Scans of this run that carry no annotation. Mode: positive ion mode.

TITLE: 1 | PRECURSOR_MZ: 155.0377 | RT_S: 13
(90.8865 | 7.1)
(95.0252 | 61.1)
(108.9777 | 8.0)
(109.0391 | 100.0)
(110.0468 | 29.5)

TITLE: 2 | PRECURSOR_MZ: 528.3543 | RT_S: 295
(100.0968 | 9.4)
(146.0972 | 8.9)
(149.0896 | 9.0)
(151.1063 | 18.9)
(172.0937 | 10.5)
(185.9926 | 11.8)
(190.8388 | 9.5)
(214.9338 | 9.4)
(232.0580 | 10.3)
(236.8215 | 9.9)
(244.1305 | 11.6)
(248.8024 | 9.7)
(275.0735 | 11.0)
(275.1977 | 35.7)
(277.2043 | 9.4)
(293.1315 | 9.5)
(293.2084 | 13.9)
(308.9723 | 9.2)
(319.2349 | 8.9)
(349.9977 | 11.6)
(383.7819 | 10.3)
(395.1388 | 11.1)
(426.6726 | 8.7)
(463.2125 | 9.0)
(471.3296 | 8.9)
(510.3415 | 100.0)
(511.3455 | 42.0)
(512.3359 | 10.5)

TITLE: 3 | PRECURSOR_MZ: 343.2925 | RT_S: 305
(86.0509 | 5.4)
(95.0731 | 9.2)
(98.0445 | 9.6)
(105.0247 | 8.6)
(109.0275 | 6.3)
(109.0902 | 10.6)
(123.0662 | 9.6)
(124.1072 | 6.2)
(126.9628 | 9.0)
(148.0788 | 6.2)
(176.1383 | 8.2)
(183.1640 | 7.6)
(198.0903 | 7.7)
(199.0399 | 7.2)
(200.1606 | 4.9)
(226.2048 | 7.4)
(240.2258 | 100.0)
(241.2286 | 12.9)
(241.9125 | 6.4)
(242.7466 | 6.2)
(245.0689 | 8.2)
(281.0863 | 6.2)
(319.1419 | 5.4)
(326.2015 | 3.3)

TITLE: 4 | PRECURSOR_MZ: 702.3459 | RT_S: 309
(96.0683 | 8.1)
(105.0562 | 8.7)
(115.0284 | 9.0)
(142.8971 | 9.0)
(149.1233 | 7.9)
(150.0619 | 9.4)
(191.0834 | 6.8)
(193.9987 | 6.9)
(196.2171 | 7.0)
(203.0369 | 6.9)
(261.0344 | 8.0)
(262.2476 | 100.0)
(262.2921 | 9.1)
(263.2524 | 35.8)
(264.2488 | 6.9)
(280.2587 | 29.2)
(281.2593 | 7.5)
(308.7622 | 8.3)
(337.1017 | 7.2)
(381.9648 | 6.8)
(406.7889 | 7.7)
(443.0957 | 8.4)
(498.8254 | 7.3)
(518.0765 | 7.2)
(543.0198 | 9.9)
(649.8529 | 7.3)
(686.3248 | 7.9)
(702.3517 | 8.3)

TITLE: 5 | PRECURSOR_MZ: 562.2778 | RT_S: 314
(80.9355 | 7.9)
(104.0921 | 8.7)
(120.9537 | 10.6)
(171.0960 | 10.8)
(203.0509 | 12.3)
(205.0928 | 6.2)
(212.9387 | 7.6)
(222.8936 | 8.4)
(253.1574 | 6.3)
(265.0022 | 21.7)
(273.1542 | 7.2)
(283.0156 | 100.0)
(284.0170 | 9.1)
(285.0157 | 8.8)
(291.0619 | 7.2)
(302.2371 | 19.9)
(321.2513 | 7.6)
(335.0389 | 7.0)
(335.1190 | 6.5)
(342.7568 | 7.0)
(348.7523 | 6.8)
(376.9654 | 7.0)
(379.2112 | 6.5)
(392.6919 | 7.6)
(441.7784 | 6.5)
(452.7381 | 6.3)
(478.2764 | 6.5)
(491.2532 | 6.8)

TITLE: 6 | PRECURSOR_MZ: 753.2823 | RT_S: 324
(164.9221 | 4.7)
(209.0461 | 5.0)
(249.8628 | 4.6)
(272.8946 | 6.1)
(279.0602 | 5.6)
(291.0279 | 5.4)
(293.0625 | 5.2)
(294.0647 | 5.4)
(308.8423 | 4.6)
(321.0367 | 4.6)
(323.1853 | 6.7)
(372.9121 | 4.7)
(374.7543 | 4.8)
(430.6886 | 5.4)
(455.1043 | 13.3)
(456.1050 | 5.0)
(461.1184 | 8.5)
(473.1122 | 4.7)
(490.6804 | 5.5)
(506.0165 | 5.1)
(508.8824 | 5.1)
(645.2542 | 4.8)
(694.2733 | 4.7)
(694.6976 | 4.7)
(695.3234 | 100.0)
(696.3300 | 23.7)
(697.3376 | 12.6)
(700.3676 | 7.5)

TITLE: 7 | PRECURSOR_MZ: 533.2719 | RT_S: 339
(95.0752 | 8.2)
(98.9741 | 12.6)
(105.0620 | 11.3)
(109.0505 | 8.9)
(119.0721 | 8.9)
(173.0860 | 9.2)
(182.1223 | 8.7)
(187.1356 | 9.9)
(198.1297 | 7.0)
(203.0427 | 9.0)
(210.9825 | 12.6)
(215.1785 | 10.4)
(217.0226 | 9.0)
(258.8128 | 6.8)
(277.2007 | 9.0)
(280.1476 | 8.4)
(312.1109 | 8.7)
(313.1337 | 9.9)
(335.2213 | 7.3)
(337.2334 | 9.0)
(356.0707 | 6.8)
(365.0961 | 9.2)
(371.2102 | 8.2)
(387.0716 | 12.6)
(398.7942 | 7.0)
(413.8117 | 8.7)
(442.1927 | 6.8)
(533.2737 | 100.0)

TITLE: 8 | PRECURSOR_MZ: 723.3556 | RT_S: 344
(135.1067 | 10.7)
(175.1476 | 11.3)
(185.1299 | 12.6)
(203.0197 | 9.3)
(225.0133 | 11.7)
(241.9419 | 9.3)
(249.0966 | 9.8)
(293.0504 | 9.6)
(310.7632 | 14.8)
(311.1313 | 11.1)
(312.7780 | 9.1)
(321.0481 | 10.0)
(332.9789 | 11.1)
(345.9586 | 11.3)
(349.9487 | 9.8)
(350.9143 | 9.4)
(351.9595 | 9.4)
(356.7681 | 10.0)
(410.9529 | 10.4)
(424.6906 | 9.3)
(426.6651 | 13.3)
(460.1019 | 10.7)
(533.2739 | 24.1)
(534.2640 | 9.3)
(620.2238 | 9.4)
(629.2018 | 9.8)
(683.0887 | 10.7)
(723.3531 | 100.0)

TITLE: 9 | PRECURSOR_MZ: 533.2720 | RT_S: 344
(95.0867 | 2.1)
(99.0570 | 2.2)
(120.0393 | 2.1)
(122.0933 | 2.1)
(123.0927 | 2.3)
(131.0637 | 2.0)
(144.9002 | 2.1)
(145.0175 | 2.1)
(147.0759 | 2.1)
(155.0685 | 2.0)
(175.1452 | 2.3)
(182.9196 | 2.0)
(185.0360 | 4.2)
(186.1332 | 2.3)
(217.1511 | 2.2)
(241.1911 | 2.4)
(243.9933 | 2.3)
(255.0301 | 2.0)
(275.1158 | 2.4)
(277.1176 | 2.3)
(365.1943 | 2.0)
(373.1886 | 2.4)
(380.8891 | 2.0)
(388.0454 | 2.9)
(411.2754 | 2.6)
(530.0945 | 2.2)
(531.6701 | 2.0)
(533.2717 | 100.0)

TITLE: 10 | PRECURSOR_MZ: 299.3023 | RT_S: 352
(85.0377 | 8.9)
(87.0646 | 5.1)
(103.0420 | 6.2)
(109.0863 | 9.9)
(111.0694 | 6.8)
(125.0126 | 7.6)
(131.0385 | 7.1)
(133.0603 | 7.6)
(153.8481 | 10.9)
(153.9640 | 6.6)
(168.0852 | 6.6)
(184.8203 | 4.9)
(206.0193 | 5.9)
(207.9928 | 5.4)
(226.0435 | 4.7)
(232.1727 | 5.4)
(233.1248 | 5.7)
(235.0958 | 4.1)
(250.2469 | 6.2)
(282.2041 | 6.6)
(282.2756 | 100.0)
(283.2798 | 36.1)
(283.3179 | 9.1)
(284.2918 | 7.9)
(285.2311 | 3.7)

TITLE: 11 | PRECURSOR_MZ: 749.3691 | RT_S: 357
(109.0875 | 4.5)
(141.0066 | 4.8)
(161.1272 | 5.5)
(171.1061 | 4.6)
(173.1193 | 5.0)
(200.1462 | 5.1)
(212.1384 | 5.4)
(213.1532 | 6.2)
(214.1608 | 4.2)
(223.1444 | 4.8)
(267.8344 | 7.2)
(293.2190 | 4.8)
(317.2133 | 4.6)
(374.7257 | 4.8)
(409.2294 | 5.7)
(427.9449 | 4.7)
(430.6919 | 5.7)
(434.6908 | 4.3)
(437.1852 | 4.6)
(479.1672 | 4.2)
(485.6859 | 4.3)
(485.8349 | 5.1)
(573.2458 | 4.5)
(587.3123 | 9.0)
(588.3217 | 5.2)
(629.3557 | 4.2)
(701.3561 | 4.6)
(749.3680 | 100.0)

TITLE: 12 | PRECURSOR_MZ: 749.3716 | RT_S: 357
(114.9047 | 3.4)
(141.0611 | 3.1)
(143.0704 | 3.1)
(145.0937 | 4.8)
(162.0523 | 3.1)
(165.1749 | 3.2)
(171.1113 | 3.2)
(173.1301 | 3.2)
(201.1629 | 3.8)
(212.1473 | 3.2)
(229.0629 | 3.0)
(230.1594 | 3.2)
(254.8163 | 3.0)
(311.2309 | 5.8)
(316.7951 | 3.0)
(347.0886 | 4.5)
(358.9378 | 3.5)
(374.7376 | 4.7)
(383.1607 | 3.1)
(404.2749 | 4.5)
(404.3058 | 3.4)
(427.7397 | 4.6)
(579.9864 | 3.2)
(586.2748 | 3.2)
(587.3155 | 3.3)
(665.8408 | 3.5)
(702.0518 | 3.1)
(749.3712 | 100.0)

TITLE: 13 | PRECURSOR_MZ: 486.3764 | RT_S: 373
(79.0417 | 10.4)
(82.9295 | 9.8)
(97.0842 | 18.8)
(104.0940 | 10.4)
(107.0725 | 10.6)
(109.0565 | 9.3)
(113.0919 | 11.7)
(144.0926 | 28.5)
(153.0820 | 9.8)
(173.0909 | 9.0)
(178.0986 | 8.8)
(189.0793 | 8.5)
(189.1203 | 12.2)
(193.8186 | 11.7)
(213.9347 | 8.5)
(236.1443 | 24.1)
(237.1452 | 11.3)
(245.1248 | 9.1)
(288.9323 | 10.1)
(301.6875 | 9.3)
(312.7498 | 9.9)
(325.2731 | 9.6)
(369.1611 | 10.6)
(371.1559 | 9.3)
(411.2349 | 9.8)
(412.9661 | 9.9)
(421.1666 | 9.1)
(486.3752 | 100.0)

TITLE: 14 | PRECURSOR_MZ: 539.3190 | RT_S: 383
(86.0860 | 7.4)
(97.0471 | 7.2)
(105.0599 | 6.8)
(121.0910 | 12.0)
(134.1035 | 7.2)
(137.1224 | 6.9)
(149.0870 | 6.6)
(157.0960 | 6.4)
(181.9613 | 8.7)
(185.1249 | 8.0)
(194.1595 | 7.2)
(217.1455 | 6.6)
(231.1954 | 7.9)
(242.2732 | 6.4)
(243.2117 | 7.4)
(259.1998 | 6.4)
(259.2367 | 10.0)
(269.2206 | 8.0)
(288.2405 | 8.2)
(298.8495 | 6.9)
(376.8269 | 7.5)
(379.2852 | 7.3)
(429.1971 | 8.0)
(479.1511 | 8.0)
(482.2561 | 7.4)
(489.0708 | 6.5)
(510.5751 | 7.9)
(539.3188 | 100.0)

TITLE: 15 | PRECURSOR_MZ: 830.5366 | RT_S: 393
(86.0817 | 6.2)
(104.0948 | 22.6)
(105.0964 | 10.5)
(225.0699 | 5.0)
(287.2351 | 4.9)
(354.6871 | 5.2)
(357.1360 | 5.2)
(445.1604 | 5.2)
(445.2664 | 31.6)
(445.3095 | 7.5)
(446.2760 | 10.2)
(448.2948 | 4.8)
(464.4913 | 5.0)
(504.3431 | 100.0)
(504.9962 | 5.8)
(505.1625 | 5.0)
(505.3459 | 52.9)
(506.3610 | 7.4)
(562.2953 | 5.5)
(563.3093 | 5.3)
(578.2786 | 5.2)
(594.7379 | 4.8)
(602.2659 | 5.6)
(630.2042 | 5.8)
(653.1348 | 5.3)
(689.1598 | 5.8)
(713.3526 | 5.3)
(809.3242 | 5.3)

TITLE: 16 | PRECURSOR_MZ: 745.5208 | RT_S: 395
(104.0908 | 14.4)
(168.0336 | 12.0)
(184.0613 | 13.3)
(293.2025 | 10.5)
(299.1002 | 10.3)
(340.1048 | 11.4)
(394.3324 | 12.9)
(401.1752 | 10.0)
(423.2174 | 11.1)
(428.7191 | 11.1)
(445.2531 | 10.9)
(446.2670 | 12.9)
(453.2501 | 14.4)
(482.3499 | 11.6)
(504.3407 | 100.0)
(504.4082 | 10.0)
(505.3508 | 25.5)
(562.3218 | 13.1)
(566.3287 | 10.7)
(579.2691 | 10.3)
(588.9545 | 11.8)
(592.2637 | 11.1)
(617.2179 | 14.6)
(640.2903 | 12.0)
(679.1619 | 10.5)
(708.3978 | 13.5)
(713.4011 | 12.9)
(725.2528 | 13.5)

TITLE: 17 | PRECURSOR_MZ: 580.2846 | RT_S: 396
(99.0609 | 4.1)
(104.0927 | 4.0)
(115.0269 | 9.4)
(121.0126 | 4.3)
(146.9644 | 4.3)
(158.9870 | 4.2)
(162.0295 | 4.0)
(169.0399 | 4.2)
(212.9807 | 4.0)
(213.9725 | 4.3)
(230.9888 | 12.5)
(241.2281 | 4.5)
(248.9997 | 14.5)
(255.1030 | 4.0)
(271.9462 | 4.3)
(285.9664 | 4.4)
(314.2773 | 7.1)
(335.2558 | 4.7)
(341.0485 | 8.5)
(352.7915 | 4.0)
(353.2632 | 100.0)
(354.2673 | 21.8)
(355.2723 | 4.7)
(360.9782 | 4.9)
(371.1587 | 6.3)
(395.2693 | 6.5)
(418.0352 | 4.3)
(511.4055 | 4.6)

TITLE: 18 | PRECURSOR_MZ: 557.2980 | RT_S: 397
(53.0254 | 6.0)
(81.0543 | 6.0)
(85.0869 | 5.5)
(93.0566 | 6.2)
(95.0723 | 5.5)
(104.0979 | 5.5)
(109.0897 | 14.8)
(110.0239 | 10.7)
(123.1035 | 9.7)
(125.1189 | 7.2)
(127.0343 | 5.5)
(127.0678 | 5.2)
(137.1225 | 14.7)
(138.1294 | 6.6)
(155.1647 | 5.3)
(157.1521 | 5.3)
(165.1541 | 6.5)
(209.0141 | 5.7)
(221.2200 | 9.3)
(239.2305 | 70.5)
(240.2333 | 16.2)
(257.2417 | 30.1)
(268.7817 | 6.0)
(313.2689 | 100.0)
(314.2744 | 24.5)
(315.2781 | 8.6)
(331.2762 | 5.4)
(555.2693 | 5.2)

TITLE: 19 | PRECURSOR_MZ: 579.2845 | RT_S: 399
(119.0740 | 7.7)
(149.0112 | 9.1)
(171.1035 | 7.4)
(179.1347 | 8.8)
(213.0109 | 9.5)
(245.0769 | 7.3)
(249.0008 | 14.2)
(268.2934 | 8.3)
(279.1363 | 7.4)
(281.7529 | 9.9)
(282.8518 | 7.6)
(285.2406 | 7.3)
(301.1385 | 100.0)
(302.1399 | 18.5)
(303.1634 | 7.4)
(308.0844 | 9.5)
(311.0749 | 11.2)
(313.1716 | 8.1)
(332.1375 | 7.2)
(353.2626 | 25.2)
(353.3330 | 7.7)
(354.2707 | 16.8)
(355.2637 | 7.6)
(356.1523 | 8.7)
(498.2164 | 8.7)
(505.3365 | 7.3)
(562.1961 | 8.7)
(579.2766 | 10.5)

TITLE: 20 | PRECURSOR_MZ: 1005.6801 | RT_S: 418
(124.0120 | 6.8)
(132.9043 | 4.4)
(174.8636 | 4.1)
(208.8824 | 4.3)
(283.8359 | 4.6)
(305.1920 | 3.9)
(349.2706 | 4.0)
(371.2539 | 30.4)
(372.2525 | 7.0)
(376.2131 | 4.6)
(388.4489 | 4.0)
(389.2643 | 100.0)
(390.2673 | 17.2)
(391.2804 | 6.3)
(392.4043 | 3.5)
(411.2432 | 4.2)
(469.3282 | 5.1)
(521.3662 | 4.0)
(527.1558 | 3.6)
(602.9251 | 4.1)
(639.3984 | 22.5)
(639.8928 | 5.0)
(640.4055 | 7.7)
(640.4913 | 4.1)
(641.4100 | 3.8)
(643.2613 | 3.8)
(667.4940 | 3.6)
(748.9824 | 3.7)

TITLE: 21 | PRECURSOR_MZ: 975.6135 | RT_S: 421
(169.0321 | 8.2)
(185.8483 | 8.9)
(221.0644 | 8.9)
(313.1574 | 10.8)
(396.6562 | 7.7)
(403.2272 | 7.7)
(429.3113 | 9.4)
(450.2495 | 7.6)
(451.2413 | 7.3)
(463.2621 | 8.5)
(488.3047 | 18.8)
(489.3025 | 7.4)
(508.9536 | 7.4)
(509.1015 | 7.9)
(510.2910 | 100.0)
(511.2956 | 21.0)
(512.2985 | 10.7)
(513.3039 | 8.0)
(515.4545 | 7.3)
(559.3198 | 7.4)
(568.2452 | 13.0)
(603.3148 | 7.4)
(617.2909 | 7.3)
(622.3388 | 9.3)
(626.2278 | 8.0)
(666.2712 | 7.6)
(697.0880 | 8.3)
(858.3390 | 7.6)

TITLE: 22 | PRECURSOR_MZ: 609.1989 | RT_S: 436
(109.0898 | 18.9)
(180.8873 | 12.1)
(232.0574 | 14.4)
(239.9332 | 12.8)
(249.9728 | 12.4)
(277.0646 | 16.4)
(338.8118 | 12.4)
(359.8537 | 12.4)
(399.1827 | 14.4)
(478.1993 | 12.4)
(505.1813 | 12.1)
(532.1807 | 23.6)
(533.1754 | 19.3)
(533.2526 | 13.7)
(549.1788 | 100.0)
(550.1815 | 34.8)
(551.1765 | 14.2)
(552.1892 | 18.0)
(553.1788 | 16.6)
(563.2010 | 21.8)
(567.1830 | 18.7)
(569.3032 | 13.3)
(570.1901 | 17.3)
(574.3323 | 13.5)
(584.2360 | 12.8)
(591.1842 | 16.0)
(592.1806 | 12.6)
(609.1975 | 13.3)

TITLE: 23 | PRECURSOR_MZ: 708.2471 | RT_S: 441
(104.0963 | 13.9)
(105.1007 | 15.9)
(133.0741 | 11.5)
(146.9767 | 13.7)
(149.0190 | 11.3)
(163.0664 | 14.4)
(177.0208 | 12.9)
(184.0666 | 13.7)
(222.1066 | 12.2)
(255.7389 | 10.7)
(258.8638 | 12.9)
(272.3238 | 11.5)
(307.8304 | 14.2)
(339.1855 | 10.0)
(345.1387 | 15.0)
(361.1487 | 10.7)
(380.1101 | 12.2)
(425.2239 | 10.5)
(446.3153 | 10.0)
(473.3015 | 97.6)
(473.3703 | 12.4)
(474.2973 | 35.5)
(500.5986 | 10.9)
(517.2580 | 10.5)
(532.3735 | 100.0)
(533.3742 | 38.6)
(563.1545 | 16.8)
(660.5486 | 13.3)

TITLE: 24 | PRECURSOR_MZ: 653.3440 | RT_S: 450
(105.0536 | 18.0)
(107.0766 | 16.3)
(109.0876 | 17.1)
(136.1090 | 24.3)
(159.1048 | 18.0)
(184.0667 | 17.8)
(209.0958 | 17.3)
(211.0658 | 17.3)
(211.1489 | 33.2)
(235.1251 | 16.8)
(239.1761 | 16.8)
(240.9719 | 17.3)
(269.1473 | 16.1)
(275.1585 | 16.3)
(308.1613 | 16.3)
(320.8557 | 17.3)
(339.2121 | 17.3)
(489.3249 | 16.1)
(531.3232 | 22.6)
(553.3264 | 17.6)
(561.2819 | 27.9)
(575.3105 | 73.5)
(576.3149 | 38.7)
(593.3198 | 42.3)
(594.3244 | 20.7)
(635.3376 | 26.9)
(636.3393 | 24.0)
(653.3456 | 100.0)

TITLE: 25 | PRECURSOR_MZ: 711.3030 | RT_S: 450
(80.9346 | 20.6)
(121.0542 | 9.3)
(125.0934 | 8.1)
(138.8971 | 10.7)
(147.1053 | 8.3)
(169.0916 | 7.7)
(181.0931 | 9.0)
(227.0995 | 8.1)
(237.1224 | 7.7)
(273.1737 | 7.7)
(283.0425 | 8.3)
(285.9798 | 7.7)
(313.1893 | 8.0)
(336.1822 | 9.5)
(337.1159 | 9.2)
(386.8557 | 8.3)
(429.2416 | 8.0)
(458.2786 | 9.2)
(459.2707 | 8.4)
(500.7802 | 8.3)
(517.2959 | 8.4)
(531.2757 | 8.1)
(532.3021 | 7.8)
(562.3095 | 7.8)
(635.3466 | 12.0)
(653.3428 | 100.0)
(654.3424 | 10.8)
(675.3229 | 13.6)

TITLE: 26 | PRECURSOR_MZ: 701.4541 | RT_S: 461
(86.0526 | 7.1)
(165.1519 | 6.0)
(181.0984 | 6.5)
(184.0674 | 6.9)
(214.8428 | 7.6)
(239.0839 | 7.9)
(254.8186 | 9.0)
(311.1101 | 6.7)
(315.0354 | 5.8)
(355.0541 | 8.7)
(357.1435 | 5.7)
(366.1292 | 6.5)
(367.1873 | 10.8)
(368.1784 | 6.2)
(371.1706 | 7.0)
(373.2087 | 100.0)
(373.4265 | 5.8)
(374.2097 | 25.1)
(375.2197 | 7.3)
(383.1735 | 6.2)
(390.1823 | 6.0)
(424.6740 | 6.7)
(463.2368 | 8.5)
(535.0808 | 7.0)
(551.3705 | 8.3)
(563.0639 | 6.7)
(578.1112 | 6.2)
(699.4154 | 6.2)

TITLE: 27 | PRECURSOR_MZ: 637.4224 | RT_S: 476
(131.0794 | 3.8)
(149.0845 | 4.1)
(171.1064 | 8.2)
(177.1186 | 3.6)
(181.1014 | 3.7)
(197.1458 | 3.8)
(204.0238 | 4.1)
(208.1161 | 3.9)
(257.1490 | 4.4)
(262.2619 | 3.7)
(295.1646 | 12.0)
(309.1814 | 4.0)
(385.3250 | 3.5)
(445.2029 | 3.9)
(473.2013 | 4.3)
(545.3575 | 8.5)
(545.4072 | 4.1)
(546.3694 | 7.4)
(554.6997 | 4.2)
(559.2372 | 6.9)
(560.2424 | 3.5)
(581.3762 | 3.8)
(582.3640 | 3.7)
(587.2292 | 5.4)
(619.2579 | 8.5)
(620.2551 | 6.6)
(620.4198 | 4.9)
(637.4228 | 100.0)

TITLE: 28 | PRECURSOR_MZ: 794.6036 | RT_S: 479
(104.0941 | 11.2)
(105.0985 | 10.3)
(119.0727 | 8.7)
(167.0402 | 10.0)
(184.0657 | 100.0)
(196.8596 | 10.3)
(235.1230 | 10.7)
(251.0394 | 11.6)
(265.2060 | 9.8)
(267.2072 | 10.0)
(287.2184 | 11.4)
(349.1718 | 10.3)
(378.0120 | 10.3)
(385.1609 | 9.3)
(387.8653 | 9.6)
(417.3528 | 8.6)
(429.0565 | 10.0)
(429.1183 | 10.5)
(548.6114 | 8.6)
(574.6135 | 9.1)
(580.8008 | 9.6)
(613.5586 | 10.3)
(617.5238 | 8.6)
(674.1974 | 8.9)
(681.4117 | 9.3)
(743.4927 | 11.2)
(778.5449 | 11.8)
(794.5992 | 9.6)

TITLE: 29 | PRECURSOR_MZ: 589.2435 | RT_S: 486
(253.8316 | 4.7)
(360.4234 | 4.2)
(377.6566 | 4.4)
(457.1900 | 4.7)
(459.2105 | 6.8)
(460.2261 | 4.9)
(461.2325 | 8.6)
(471.2204 | 4.1)
(473.2382 | 4.1)
(473.3375 | 4.3)
(477.2596 | 4.5)
(483.2670 | 6.5)
(485.2264 | 5.8)
(486.2388 | 5.8)
(492.2450 | 4.9)
(501.2110 | 4.2)
(505.2271 | 13.0)
(520.2502 | 4.9)
(529.2204 | 15.5)
(530.2239 | 6.7)
(531.2396 | 5.8)
(533.2529 | 61.7)
(561.2521 | 8.0)
(564.2361 | 4.1)
(565.2802 | 5.4)
(575.2617 | 6.0)
(576.1012 | 4.2)
(589.2432 | 100.0)

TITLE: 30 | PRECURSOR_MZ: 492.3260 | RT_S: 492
(73.8840 | 10.9)
(81.0571 | 11.6)
(106.0667 | 11.4)
(121.0935 | 13.5)
(127.1397 | 13.3)
(137.0476 | 11.6)
(148.1076 | 9.4)
(199.1378 | 13.3)
(239.0223 | 12.8)
(251.0419 | 66.6)
(252.0437 | 26.5)
(267.0055 | 14.4)
(269.0510 | 20.3)
(270.8686 | 9.8)
(307.1060 | 77.9)
(308.1084 | 17.8)
(309.1129 | 10.5)
(328.2219 | 9.9)
(362.8159 | 13.1)
(363.1676 | 100.0)
(364.1721 | 19.9)
(366.2812 | 10.1)
(381.2030 | 9.8)
(419.2320 | 32.4)
(422.2440 | 10.7)
(449.2505 | 9.6)
(475.2921 | 15.2)
(477.8194 | 10.9)

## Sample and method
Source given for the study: Porites
Acquired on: maXis
Sample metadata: method: maXis QTOF
Project: Coral Interface Metabolomics
Accession: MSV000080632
